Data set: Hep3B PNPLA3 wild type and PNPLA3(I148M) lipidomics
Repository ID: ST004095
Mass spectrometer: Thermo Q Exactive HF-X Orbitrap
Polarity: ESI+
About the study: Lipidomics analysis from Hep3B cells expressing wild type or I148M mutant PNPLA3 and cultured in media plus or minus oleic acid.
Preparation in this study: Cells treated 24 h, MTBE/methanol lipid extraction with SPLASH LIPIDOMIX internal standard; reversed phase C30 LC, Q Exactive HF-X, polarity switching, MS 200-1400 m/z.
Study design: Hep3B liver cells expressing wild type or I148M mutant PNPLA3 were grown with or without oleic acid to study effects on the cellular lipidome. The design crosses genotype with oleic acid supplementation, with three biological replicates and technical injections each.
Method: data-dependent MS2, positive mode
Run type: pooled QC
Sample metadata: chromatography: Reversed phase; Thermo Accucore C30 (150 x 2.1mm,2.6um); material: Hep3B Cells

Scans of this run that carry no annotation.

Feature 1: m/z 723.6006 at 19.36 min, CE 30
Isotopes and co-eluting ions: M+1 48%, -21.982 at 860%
93.930;40 / 174.988;43 / 302.778;91 / 302.799;137 / 339.748;48 / 495.264;196 / 551.326;73 / 723.600;999

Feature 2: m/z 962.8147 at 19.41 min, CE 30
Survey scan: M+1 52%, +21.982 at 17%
209.792;504 / 302.784;999 / 302.803;870 / 375.805;548 / 452.916;548 / 550.206;526 / 609.713;539 / 698.914;677 / 701.757;772 / 878.121;542

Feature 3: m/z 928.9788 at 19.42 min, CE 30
65.050;373 / 149.888;400 / 164.954;424 / 302.782;999 / 302.802;803 / 394.151;438 / 430.487;442 / 582.884;472 / 598.301;481 / 703.694;614

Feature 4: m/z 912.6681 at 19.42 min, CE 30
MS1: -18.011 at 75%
81.070;410 / 83.086;298 / 302.779;551 / 302.800;999 / 302.988;265 / 317.181;254 / 330.870;281 / 414.086;314 / 578.522;445 / 703.591;509

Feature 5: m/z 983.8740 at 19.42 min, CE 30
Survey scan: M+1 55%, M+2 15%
105.070;29 / 131.085;50 / 302.782;53 / 302.803;45 / 355.299;112 / 367.298;60 / 384.325;999 / 384.353;40 / 401.352;302 / 703.104;38

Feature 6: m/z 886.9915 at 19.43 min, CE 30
164.186;210 / 184.073;999 / 249.185;226 / 302.782;478 / 302.802;484 / 403.189;240 / 704.326;369 / 742.622;245

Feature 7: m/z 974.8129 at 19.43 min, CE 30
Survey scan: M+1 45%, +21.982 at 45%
69.077;453 / 81.070;553 / 95.086;430 / 214.811;674 / 214.823;999 / 284.709;445 / 316.276;427 / 739.057;480 / 777.263;439 / 799.396;458

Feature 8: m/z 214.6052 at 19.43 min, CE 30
64.046;937 / 80.055;999 / 124.976;950

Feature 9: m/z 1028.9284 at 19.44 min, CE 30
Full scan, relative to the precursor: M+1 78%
302.790;267 / 345.967;69 / 355.299;66 / 384.325;999 / 401.352;413 / 467.202;78 / 667.108;74 / 702.004;85 / 747.695;66 / 749.589;67

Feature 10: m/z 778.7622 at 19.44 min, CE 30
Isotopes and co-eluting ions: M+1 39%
81.070;164 / 193.780;136 / 217.134;141 / 256.263;340 / 266.283;351 / 284.294;465 / 302.304;225 / 302.794;511 / 504.509;140 / 522.523;999

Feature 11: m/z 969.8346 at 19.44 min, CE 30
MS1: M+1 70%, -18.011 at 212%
86.097;37 / 100.936;25 / 184.073;999 / 294.921;28 / 302.781;146 / 302.804;92 / 365.724;25 / 385.329;33 / 721.506;57 / 721.572;38

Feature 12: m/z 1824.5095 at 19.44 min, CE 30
135.117;171 / 164.158;175 / 231.527;165 / 302.783;999 / 302.806;519 / 427.040;164 / 575.502;434 / 576.502;217 / 631.979;187 / 721.681;372

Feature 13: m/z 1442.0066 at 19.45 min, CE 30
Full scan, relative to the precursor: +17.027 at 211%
109.101;718 / 121.101;999 / 123.117;704 / 135.117;697 / 302.782;639 / 302.802;503 / 573.488;427 / 589.518;746 / 590.522;721 / 601.516;699

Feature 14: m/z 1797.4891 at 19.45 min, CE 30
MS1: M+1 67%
302.795;999 / 549.483;136 / 557.510;117 / 566.968;126 / 629.427;130 / 721.836;273 / 765.437;123 / 766.028;114 / 1107.029;120 / 1794.219;137

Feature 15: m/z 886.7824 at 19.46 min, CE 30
86.872;337 / 170.907;335 / 184.073;999 / 203.127;311 / 206.834;326 / 214.814;914 / 249.185;533 / 256.857;363 / 340.422;361 / 536.041;342

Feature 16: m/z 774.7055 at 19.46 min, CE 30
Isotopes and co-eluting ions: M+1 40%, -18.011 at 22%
74.097;999 / 184.073;82 / 244.279;43 / 302.784;119 / 384.324;226 / 401.353;64 / 403.102;40 / 593.815;42 / 701.992;56 / 740.574;41

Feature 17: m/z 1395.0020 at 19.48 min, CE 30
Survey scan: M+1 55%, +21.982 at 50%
109.102;237 / 267.233;237 / 302.788;999 / 344.137;241 / 549.486;728 / 577.518;665 / 704.449;276 / 704.511;248 / 1099.140;245 / 1185.974;235

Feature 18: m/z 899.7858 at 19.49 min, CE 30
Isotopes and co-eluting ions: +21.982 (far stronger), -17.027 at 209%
81.070;663 / 83.086;660 / 109.101;590 / 302.781;653 / 302.801;719 / 351.228;623 / 549.486;999 / 571.471;638 / 643.465;882 / 645.482;916

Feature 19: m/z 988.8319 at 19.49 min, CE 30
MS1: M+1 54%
137.062;451 / 145.988;446 / 247.838;513 / 302.783;738 / 302.800;999 / 314.805;461 / 428.962;466 / 700.110;556 / 841.395;603

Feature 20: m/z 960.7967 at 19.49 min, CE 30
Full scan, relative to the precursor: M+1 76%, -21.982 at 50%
114.122;309 / 196.044;362 / 206.820;411 / 302.797;999 / 311.007;327 / 338.138;361 / 409.164;390 / 427.120;370

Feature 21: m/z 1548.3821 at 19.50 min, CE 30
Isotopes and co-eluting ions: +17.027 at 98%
131.085;52 / 302.788;181 / 355.298;98 / 356.303;39 / 384.325;999 / 385.329;347 / 401.352;359 / 402.355;138 / 665.596;42 / 718.071;53

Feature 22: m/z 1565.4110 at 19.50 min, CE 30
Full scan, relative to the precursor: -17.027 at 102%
302.777;268 / 302.801;510 / 355.299;148 / 384.325;999 / 385.329;438 / 401.352;522 / 402.354;189 / 665.590;112 / 718.137;204 / 1549.067;125

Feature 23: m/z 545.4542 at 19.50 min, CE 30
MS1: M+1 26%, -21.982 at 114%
67.055;951 / 69.070;856 / 81.070;996 / 83.086;564 / 93.070;689 / 95.086;807 / 109.101;618 / 121.101;558 / 135.117;632 / 302.785;999

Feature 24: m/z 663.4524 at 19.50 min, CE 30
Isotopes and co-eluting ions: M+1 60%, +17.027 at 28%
100.112;310 / 214.936;170 / 214.947;151 / 325.710;86 / 364.356;273 / 381.383;999 / 439.202;118 / 495.266;381 / 551.328;128 / 645.627;100

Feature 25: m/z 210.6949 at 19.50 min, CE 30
59.050;121 / 105.034;371 / 123.080;302 / 131.933;90 / 147.050;82 / 149.060;999 / 151.075;219 / 153.091;156

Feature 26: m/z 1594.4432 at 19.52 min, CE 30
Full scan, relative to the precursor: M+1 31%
302.780;247 / 302.802;300 / 384.325;999 / 385.329;394 / 401.352;414 / 402.356;133 / 433.548;74 / 714.889;197 / 988.959;76 / 1079.549;72

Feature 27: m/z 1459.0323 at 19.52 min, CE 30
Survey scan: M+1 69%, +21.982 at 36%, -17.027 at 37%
135.116;368 / 149.132;421 / 302.780;883 / 302.801;999 / 492.823;400 / 589.521;487 / 601.520;486 / 607.109;350 / 705.075;580 / 1008.888;401

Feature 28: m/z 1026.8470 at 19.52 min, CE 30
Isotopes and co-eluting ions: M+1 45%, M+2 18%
74.097;254 / 97.061;234 / 263.782;217 / 302.785;999 / 302.808;494 / 315.923;215 / 385.221;236 / 410.113;218 / 595.499;249 / 704.967;313

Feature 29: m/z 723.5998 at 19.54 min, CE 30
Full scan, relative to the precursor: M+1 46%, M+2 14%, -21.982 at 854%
302.784;198 / 302.804;85 / 353.961;45 / 495.266;146 / 509.800;48 / 551.325;70 / 645.062;60 / 666.303;57 / 704.485;102 / 723.599;999

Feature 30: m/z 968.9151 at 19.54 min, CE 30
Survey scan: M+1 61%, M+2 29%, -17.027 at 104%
105.070;253 / 159.803;151 / 302.782;400 / 302.805;191 / 355.300;273 / 384.325;938 / 385.329;273 / 386.341;999 / 387.342;148 / 888.065;131

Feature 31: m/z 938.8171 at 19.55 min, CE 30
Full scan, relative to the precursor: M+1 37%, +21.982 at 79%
73.927;183 / 82.946;199 / 146.817;217 / 302.788;999 / 703.993;433 / 708.382;269 / 863.937;235

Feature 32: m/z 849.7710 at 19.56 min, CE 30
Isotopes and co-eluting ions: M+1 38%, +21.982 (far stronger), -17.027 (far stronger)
76.096;336 / 95.086;444 / 180.127;374 / 213.008;386 / 291.930;350 / 302.778;740 / 302.801;999 / 357.887;337 / 359.232;351 / 703.959;455

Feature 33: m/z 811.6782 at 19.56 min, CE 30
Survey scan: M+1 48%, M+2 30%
145.165;207 / 171.954;241 / 267.320;196 / 302.795;999 / 312.865;227 / 355.345;202 / 369.706;224 / 485.141;239 / 671.273;287 / 702.644;256

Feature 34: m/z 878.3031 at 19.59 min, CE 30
76.966;210 / 233.252;249 / 243.201;260 / 302.785;999 / 302.807;356 / 320.962;226 / 468.188;246 / 521.759;221 / 638.500;245 / 705.625;243

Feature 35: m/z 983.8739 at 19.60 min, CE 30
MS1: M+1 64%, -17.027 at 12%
105.070;39 / 117.070;32 / 130.159;37 / 131.085;55 / 302.779;33 / 302.800;55 / 355.299;103 / 367.299;75 / 384.325;999 / 401.352;289

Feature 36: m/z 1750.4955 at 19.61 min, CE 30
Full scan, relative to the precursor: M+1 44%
135.117;393 / 269.228;310 / 287.236;330 / 302.783;999 / 571.471;391 / 575.503;507 / 703.533;517 / 823.632;354 / 1180.667;335 / 1596.022;316

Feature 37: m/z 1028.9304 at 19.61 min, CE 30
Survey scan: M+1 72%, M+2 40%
74.097;127 / 131.085;66 / 302.778;77 / 302.801;190 / 355.298;75 / 384.325;999 / 401.352;365 / 585.826;55 / 705.284;83 / 705.350;76

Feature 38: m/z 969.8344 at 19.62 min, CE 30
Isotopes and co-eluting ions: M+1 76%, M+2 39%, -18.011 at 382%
86.097;37 / 123.121;21 / 184.073;999 / 302.790;101 / 371.264;21 / 384.326;45 / 387.344;33 / 389.243;22 / 703.014;29 / 728.089;23

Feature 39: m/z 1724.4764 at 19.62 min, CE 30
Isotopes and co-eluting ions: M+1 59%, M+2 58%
203.178;99 / 210.685;999 / 217.192;89 / 302.787;241 / 310.279;91 / 511.539;100 / 527.617;93 / 751.060;100 / 1020.690;117 / 1630.322;97

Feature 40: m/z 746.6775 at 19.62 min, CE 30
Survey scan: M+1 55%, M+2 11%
89.060;51 / 105.070;36 / 131.085;51 / 302.783;60 / 355.298;124 / 367.298;44 / 384.325;999 / 384.354;50 / 385.328;65 / 401.352;369

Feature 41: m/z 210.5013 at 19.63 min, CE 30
59.050;859 / 75.040;358 / 75.882;394 / 81.874;405 / 89.060;409 / 105.034;470 / 107.070;741 / 118.079;409 / 149.059;999 / 150.091;472

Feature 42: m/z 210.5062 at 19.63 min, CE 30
59.050;999 / 61.988;396 / 87.044;845 / 105.034;375 / 107.071;484 / 114.843;351 / 126.037;369 / 149.059;971 / 195.224;378

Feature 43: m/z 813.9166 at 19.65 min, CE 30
87.011;90 / 184.073;999 / 302.789;447 / 366.746;90 / 380.846;86 / 698.854;115 / 703.082;108 / 703.427;102 / 720.199;116

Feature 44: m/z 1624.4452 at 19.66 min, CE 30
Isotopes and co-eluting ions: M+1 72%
237.221;218 / 265.252;226 / 302.782;469 / 302.805;300 / 521.455;999 / 522.458;409 / 549.486;566 / 550.489;305 / 575.502;648 / 576.505;314

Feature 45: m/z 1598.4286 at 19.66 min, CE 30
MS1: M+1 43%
135.117;191 / 302.795;737 / 495.441;488 / 496.443;269 / 521.455;999 / 522.458;395 / 549.486;959 / 550.492;468 / 575.503;435 / 721.078;213

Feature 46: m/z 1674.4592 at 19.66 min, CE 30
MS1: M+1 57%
119.086;283 / 121.101;440 / 133.101;254 / 203.179;252 / 302.785;665 / 313.272;267 / 521.454;327 / 549.489;999 / 550.489;359 / 575.503;424

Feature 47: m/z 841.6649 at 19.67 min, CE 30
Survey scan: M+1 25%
139.945;302 / 184.073;618 / 251.193;320 / 302.784;999 / 302.804;596 / 518.151;283 / 592.212;301 / 684.477;295 / 703.372;415 / 753.501;345

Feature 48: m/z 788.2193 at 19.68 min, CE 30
75.965;73 / 94.974;75 / 184.073;999 / 207.136;87 / 302.782;292 / 302.803;201 / 332.997;86 / 469.380;95 / 505.441;83 / 701.901;114

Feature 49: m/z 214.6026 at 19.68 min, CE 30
111.086;999 / 127.978;923 / 146.066;967 / 161.130;775 / 179.106;820

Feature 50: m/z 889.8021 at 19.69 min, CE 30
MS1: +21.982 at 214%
97.006;184 / 100.965;195 / 148.968;201 / 200.205;184 / 208.251;182 / 302.798;999 / 338.019;194 / 405.087;230 / 604.198;222 / 726.085;211

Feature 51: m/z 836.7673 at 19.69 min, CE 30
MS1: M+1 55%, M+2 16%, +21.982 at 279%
60.081;999 / 62.082;40 / 210.796;109 / 210.808;243 / 276.135;35 / 282.090;36 / 302.791;121 / 482.828;37 / 616.536;40 / 726.945;34

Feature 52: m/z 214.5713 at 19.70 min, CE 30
54.028;492 / 65.921;427 / 139.110;463 / 149.927;543 / 191.024;999

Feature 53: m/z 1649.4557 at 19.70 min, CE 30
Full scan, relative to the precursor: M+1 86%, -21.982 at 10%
121.101;147 / 135.117;147 / 237.221;159 / 265.252;157 / 302.789;233 / 521.456;360 / 547.471;579 / 549.486;392 / 575.502;999 / 603.532;106

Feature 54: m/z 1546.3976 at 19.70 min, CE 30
109.101;400 / 302.792;843 / 495.440;951 / 496.443;505 / 521.456;432 / 522.459;241 / 523.471;999 / 524.474;404 / 549.486;372 / 715.102;273

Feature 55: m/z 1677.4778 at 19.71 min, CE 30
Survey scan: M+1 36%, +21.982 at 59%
121.101;308 / 135.117;371 / 237.221;256 / 302.792;604 / 547.473;610 / 548.474;527 / 575.503;927 / 576.505;999 / 577.512;208 / 1270.383;164

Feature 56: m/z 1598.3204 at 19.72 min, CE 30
495.440;348 / 521.456;827 / 522.459;434 / 523.471;284 / 547.471;317 / 549.487;999 / 550.490;477 / 575.502;422 / 576.507;238 / 577.518;251

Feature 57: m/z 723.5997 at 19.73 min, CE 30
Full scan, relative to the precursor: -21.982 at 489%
124.854;49 / 178.207;51 / 302.784;122 / 302.805;121 / 392.742;59 / 439.206;60 / 495.264;241 / 723.600;999

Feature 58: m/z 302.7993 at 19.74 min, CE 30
50.080;378 / 70.944;374 / 193.034;418 / 222.829;419 / 244.232;384 / 302.801;999

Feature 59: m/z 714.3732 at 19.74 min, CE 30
65.912;280 / 105.070;286 / 153.983;285 / 214.983;278 / 297.320;316 / 302.796;999 / 386.341;353 / 637.635;316 / 644.109;317 / 701.401;330

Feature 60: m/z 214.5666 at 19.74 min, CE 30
113.060;402 / 158.027;415 / 159.835;449 / 191.024;999

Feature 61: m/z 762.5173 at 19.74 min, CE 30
118.073;143 / 153.819;139 / 184.073;999 / 302.777;160 / 302.796;481 / 379.023;137 / 438.820;141 / 512.328;190 / 593.624;156 / 701.963;194

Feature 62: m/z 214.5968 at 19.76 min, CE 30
78.958;875 / 155.070;999 / 159.850;815

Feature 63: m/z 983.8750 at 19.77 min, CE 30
105.070;43 / 131.085;45 / 184.073;51 / 302.783;76 / 302.804;36 / 355.299;103 / 367.298;44 / 384.325;999 / 401.352;319 / 703.781;36

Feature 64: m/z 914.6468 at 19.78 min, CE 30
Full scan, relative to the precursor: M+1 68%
79.005;237 / 86.936;210 / 145.954;221 / 283.109;249 / 302.776;410 / 302.799;999 / 590.096;235 / 849.169;256

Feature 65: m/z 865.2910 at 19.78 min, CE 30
60.081;268 / 74.933;236 / 85.119;256 / 170.193;234 / 196.934;252 / 207.809;239 / 302.119;235 / 302.785;999 / 642.979;237 / 703.221;463

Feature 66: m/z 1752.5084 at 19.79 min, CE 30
121.101;589 / 135.117;564 / 149.132;448 / 265.252;485 / 302.795;635 / 339.289;999 / 547.470;426 / 575.502;879 / 603.535;901 / 604.536;550

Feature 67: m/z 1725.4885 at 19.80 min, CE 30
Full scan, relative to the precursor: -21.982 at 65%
135.117;448 / 201.163;634 / 302.792;999 / 313.273;553 / 339.289;686 / 547.470;659 / 549.487;643 / 575.501;635 / 577.518;931 / 603.533;652

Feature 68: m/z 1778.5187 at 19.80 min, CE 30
131.085;380 / 135.117;495 / 149.132;371 / 265.253;488 / 302.799;891 / 339.288;635 / 573.486;428 / 575.502;999 / 603.531;806 / 604.535;481

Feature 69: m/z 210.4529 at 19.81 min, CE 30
59.050;999 / 62.913;298 / 87.044;592 / 105.034;473 / 107.070;552 / 117.091;297 / 149.060;961

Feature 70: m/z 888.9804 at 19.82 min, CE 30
63.043;199 / 74.922;189 / 162.948;220 / 265.203;210 / 302.787;999 / 400.387;238 / 473.261;253 / 634.207;255 / 702.612;301 / 704.937;244

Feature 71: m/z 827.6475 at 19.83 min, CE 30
250.142;233 / 266.200;207 / 272.989;195 / 302.797;999 / 308.872;222 / 702.320;362 / 744.332;249 / 802.292;271

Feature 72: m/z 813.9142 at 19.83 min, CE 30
184.073;999 / 217.802;116 / 260.059;127 / 302.783;307 / 302.805;218 / 325.780;122 / 372.885;123 / 442.356;132 / 490.515;115 / 517.284;118

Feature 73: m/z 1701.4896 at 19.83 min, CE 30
135.117;510 / 302.795;593 / 339.289;588 / 573.487;955 / 574.489;521 / 575.502;999 / 576.508;662 / 601.517;701 / 602.522;569 / 603.533;742

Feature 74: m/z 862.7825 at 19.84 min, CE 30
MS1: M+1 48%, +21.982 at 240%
60.081;999 / 80.037;59 / 302.779;115 / 302.799;175 / 410.060;61 / 533.235;61 / 692.831;64 / 693.201;65 / 698.562;73 / 702.193;84

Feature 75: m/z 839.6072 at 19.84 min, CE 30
127.837;152 / 143.093;134 / 232.227;152 / 302.777;443 / 302.800;999 / 311.661;175 / 720.128;232 / 720.206;331 / 720.267;204

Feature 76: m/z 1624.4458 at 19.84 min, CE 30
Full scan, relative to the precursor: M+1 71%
123.827;154 / 265.250;153 / 302.791;999 / 339.289;284 / 521.455;248 / 547.470;375 / 577.517;523 / 578.521;245 / 676.925;147 / 709.962;307

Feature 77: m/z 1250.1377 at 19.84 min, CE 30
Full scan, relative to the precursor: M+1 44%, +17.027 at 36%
105.070;52 / 117.070;23 / 131.085;55 / 302.792;47 / 355.299;110 / 367.298;60 / 384.325;999 / 386.341;21 / 401.352;286

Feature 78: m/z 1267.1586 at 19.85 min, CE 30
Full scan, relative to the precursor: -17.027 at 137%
170.182;62 / 232.009;67 / 302.799;158 / 355.299;68 / 384.325;999 / 384.353;62 / 385.329;164 / 401.352;366 / 702.364;106 / 1176.171;69

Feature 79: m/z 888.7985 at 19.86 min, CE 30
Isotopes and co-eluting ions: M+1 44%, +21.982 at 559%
75.917;316 / 109.101;328 / 110.994;314 / 269.156;331 / 302.779;646 / 302.799;999 / 384.828;308 / 703.104;597 / 750.960;311 / 765.379;352

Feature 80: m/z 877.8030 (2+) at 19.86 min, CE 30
265.252;86 / 302.789;261 / 573.487;586 / 575.502;358 / 595.469;999 / 597.484;586 / 601.518;256 / 603.534;154 / 623.500;492 / 625.517;150

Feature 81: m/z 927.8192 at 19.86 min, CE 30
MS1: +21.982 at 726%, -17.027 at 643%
74.060;582 / 74.097;999 / 95.086;312 / 151.810;314 / 161.884;284 / 197.168;281 / 302.800;529 / 551.348;378 / 600.300;389 / 891.031;339

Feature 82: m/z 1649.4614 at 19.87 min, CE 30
302.789;999 / 339.313;132 / 547.470;348 / 549.486;154 / 573.485;171 / 577.515;288 / 715.112;177 / 715.173;233 / 972.539;134 / 1533.894;151

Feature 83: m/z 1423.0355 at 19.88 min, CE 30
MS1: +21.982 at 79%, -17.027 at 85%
109.101;228 / 265.252;195 / 302.788;795 / 330.026;110 / 571.750;115 / 577.518;999 / 578.521;850 / 713.767;145 / 713.838;199 / 843.093;109

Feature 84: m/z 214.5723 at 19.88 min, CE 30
50.950;289 / 68.911;266 / 116.089;285 / 169.953;357 / 186.844;251 / 191.023;999 / 192.169;295 / 197.142;281

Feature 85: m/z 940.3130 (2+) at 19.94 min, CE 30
302.779;536 / 302.800;999 / 384.324;463 / 401.351;429 / 577.520;601 / 604.538;328 / 605.547;292 / 704.973;463 / 874.043;286 / 1134.913;304

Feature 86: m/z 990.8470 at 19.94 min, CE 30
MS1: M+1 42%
302.778;463 / 302.800;999 / 320.774;140 / 339.796;153 / 578.792;157 / 722.046;291 / 722.118;230 / 749.730;164 / 857.080;143 / 893.532;177

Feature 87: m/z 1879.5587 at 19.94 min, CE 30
135.116;417 / 265.252;383 / 302.781;445 / 302.803;390 / 339.290;241 / 603.534;999 / 604.536;530 / 649.517;342 / 650.522;269 / 722.000;260

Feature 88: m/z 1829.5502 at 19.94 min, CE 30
135.117;519 / 247.241;221 / 265.252;553 / 302.778;627 / 302.803;795 / 599.501;378 / 603.532;999 / 604.536;534 / 649.516;267 / 722.098;298

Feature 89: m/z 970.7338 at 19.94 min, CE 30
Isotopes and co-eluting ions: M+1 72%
148.847;82 / 155.846;101 / 184.073;713 / 302.791;999 / 337.049;97 / 382.242;109 / 547.908;96 / 721.561;182 / 721.634;132 / 729.671;91

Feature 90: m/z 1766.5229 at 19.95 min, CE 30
131.085;163 / 135.117;217 / 265.252;263 / 302.794;999 / 339.288;192 / 561.487;148 / 603.533;606 / 604.536;274 / 649.517;210 / 722.036;166

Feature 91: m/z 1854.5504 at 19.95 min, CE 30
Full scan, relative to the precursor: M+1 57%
135.117;399 / 159.117;250 / 265.252;489 / 302.796;999 / 577.516;688 / 578.521;276 / 603.531;648 / 604.536;305 / 649.518;269 / 650.521;270

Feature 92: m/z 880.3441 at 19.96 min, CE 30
81.070;109 / 149.844;89 / 188.229;93 / 202.925;93 / 302.789;999 / 322.860;103 / 461.943;112 / 721.745;238 / 805.618;116 / 818.481;129

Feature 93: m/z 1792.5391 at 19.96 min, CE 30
135.116;212 / 265.252;287 / 302.796;999 / 575.500;172 / 603.533;517 / 604.537;286 / 649.517;180 / 650.516;160 / 721.665;152 / 721.731;256

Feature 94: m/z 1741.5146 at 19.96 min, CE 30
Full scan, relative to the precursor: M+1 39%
121.101;502 / 135.117;388 / 265.253;332 / 302.782;999 / 302.804;597 / 336.200;225 / 578.523;371 / 603.531;289 / 650.522;416 / 721.809;360

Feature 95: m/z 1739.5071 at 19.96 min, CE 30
123.117;215 / 135.117;224 / 265.252;243 / 302.777;272 / 302.798;999 / 563.501;196 / 577.518;722 / 603.534;559 / 649.516;264 / 722.053;186

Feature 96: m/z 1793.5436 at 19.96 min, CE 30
149.132;143 / 203.637;137 / 265.251;230 / 302.784;999 / 302.807;238 / 603.534;338 / 604.537;374 / 722.055;228 / 722.127;241 / 1569.625;153

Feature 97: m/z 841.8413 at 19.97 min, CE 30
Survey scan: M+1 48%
130.923;381 / 140.160;339 / 184.073;667 / 302.783;999 / 583.940;380 / 703.156;738

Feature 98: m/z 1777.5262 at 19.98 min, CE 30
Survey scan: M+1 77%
239.236;180 / 265.252;206 / 302.796;999 / 313.273;170 / 339.289;184 / 573.485;172 / 577.517;709 / 603.531;393 / 649.518;170 / 721.882;218

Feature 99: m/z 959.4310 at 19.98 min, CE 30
189.013;207 / 199.232;183 / 242.895;161 / 302.781;999 / 302.803;784 / 320.664;170 / 396.065;165 / 534.682;183 / 721.636;452 / 721.704;195

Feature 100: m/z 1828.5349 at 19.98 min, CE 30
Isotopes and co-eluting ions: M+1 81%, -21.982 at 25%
131.085;191 / 135.116;253 / 211.148;189 / 239.237;189 / 265.252;249 / 551.500;253 / 577.517;999 / 578.521;492 / 623.502;274 / 649.521;171

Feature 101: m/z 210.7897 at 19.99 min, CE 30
61.990;72 / 105.034;277 / 123.080;253 / 128.019;94 / 143.963;70 / 149.059;999 / 151.075;107 / 153.091;169 / 178.964;62 / 184.085;72

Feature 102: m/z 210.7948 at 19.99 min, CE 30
105.034;407 / 123.080;298 / 128.019;135 / 149.059;999 / 151.075;186 / 151.111;108 / 153.091;156 / 179.231;84 / 194.092;88 / 202.020;81

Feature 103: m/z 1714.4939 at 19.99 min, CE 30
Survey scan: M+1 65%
135.117;291 / 265.252;202 / 302.776;265 / 302.798;999 / 551.500;264 / 577.519;694 / 578.520;459 / 623.499;262 / 721.435;437 / 721.512;224

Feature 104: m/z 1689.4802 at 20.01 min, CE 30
135.117;547 / 265.253;317 / 302.779;749 / 302.802;999 / 339.288;302 / 551.502;318 / 563.502;416 / 573.487;552 / 575.501;295 / 721.336;439

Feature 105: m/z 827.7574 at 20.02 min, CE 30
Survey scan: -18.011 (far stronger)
81.011;190 / 174.140;216 / 292.047;220 / 302.787;999 / 374.318;214 / 479.912;210 / 549.873;206 / 672.364;230 / 703.113;259 / 811.003;238

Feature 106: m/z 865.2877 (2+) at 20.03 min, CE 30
302.785;999 / 561.484;281 / 575.501;263 / 583.467;639 / 589.518;368 / 597.484;225 / 611.501;305 / 625.520;202 / 721.220;278 / 1538.013;152

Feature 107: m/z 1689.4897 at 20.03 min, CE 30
210.490;263 / 210.503;999 / 302.786;260 / 302.805;109 / 339.290;105 / 535.470;119 / 573.485;170 / 603.537;110 / 983.649;105 / 1323.582;126

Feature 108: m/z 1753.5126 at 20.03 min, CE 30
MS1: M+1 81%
121.101;130 / 302.771;125 / 302.789;999 / 573.488;227 / 575.502;254 / 577.518;209 / 721.167;229 / 721.243;176 / 1012.640;131 / 1260.622;157

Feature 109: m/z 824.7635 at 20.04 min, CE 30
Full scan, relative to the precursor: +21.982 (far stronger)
60.081;525 / 71.086;416 / 95.086;351 / 109.101;435 / 184.073;371 / 302.801;999 / 360.294;357 / 413.088;356 / 702.950;501 / 746.942;375

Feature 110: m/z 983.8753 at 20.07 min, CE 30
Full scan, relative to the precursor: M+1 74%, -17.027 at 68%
105.070;65 / 117.070;44 / 131.085;47 / 302.778;40 / 302.799;66 / 355.299;135 / 367.298;42 / 384.325;999 / 384.354;44 / 401.351;359

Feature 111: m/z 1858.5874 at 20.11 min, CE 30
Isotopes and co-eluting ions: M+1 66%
131.085;507 / 133.101;498 / 135.117;597 / 203.179;402 / 302.780;877 / 302.804;789 / 339.288;699 / 575.501;999 / 576.506;410 / 603.535;905

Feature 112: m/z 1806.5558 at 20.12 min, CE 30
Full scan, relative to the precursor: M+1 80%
133.101;535 / 147.116;403 / 203.179;575 / 265.252;434 / 302.792;669 / 313.272;428 / 339.289;999 / 577.517;682 / 603.533;977 / 625.517;573

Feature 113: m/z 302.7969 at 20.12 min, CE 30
62.017;255 / 65.945;202 / 93.092;171 / 115.047;192 / 212.832;999 / 212.843;223 / 237.144;182 / 274.303;188

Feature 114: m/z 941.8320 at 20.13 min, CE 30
95.086;232 / 151.102;300 / 158.069;256 / 214.813;999 / 364.111;269 / 586.878;263 / 630.176;267 / 678.582;266 / 746.944;271

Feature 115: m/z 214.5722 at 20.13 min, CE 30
57.077;326 / 65.992;377 / 102.916;434 / 167.104;388 / 190.987;372 / 191.023;999

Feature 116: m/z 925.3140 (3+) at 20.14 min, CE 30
203.179;252 / 247.242;58 / 265.252;187 / 269.226;171 / 287.236;101 / 339.289;498 / 549.487;82 / 603.534;999 / 604.537;139 / 625.518;318

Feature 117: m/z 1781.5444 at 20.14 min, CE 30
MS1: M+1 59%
135.116;410 / 203.179;531 / 265.253;419 / 302.801;642 / 313.272;434 / 339.289;606 / 575.503;545 / 577.516;999 / 578.520;801 / 603.534;585

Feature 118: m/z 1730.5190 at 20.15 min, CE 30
203.179;412 / 302.780;682 / 302.802;999 / 339.288;546 / 549.487;446 / 577.516;509 / 603.534;507 / 604.536;430 / 705.786;388 / 1085.352;335
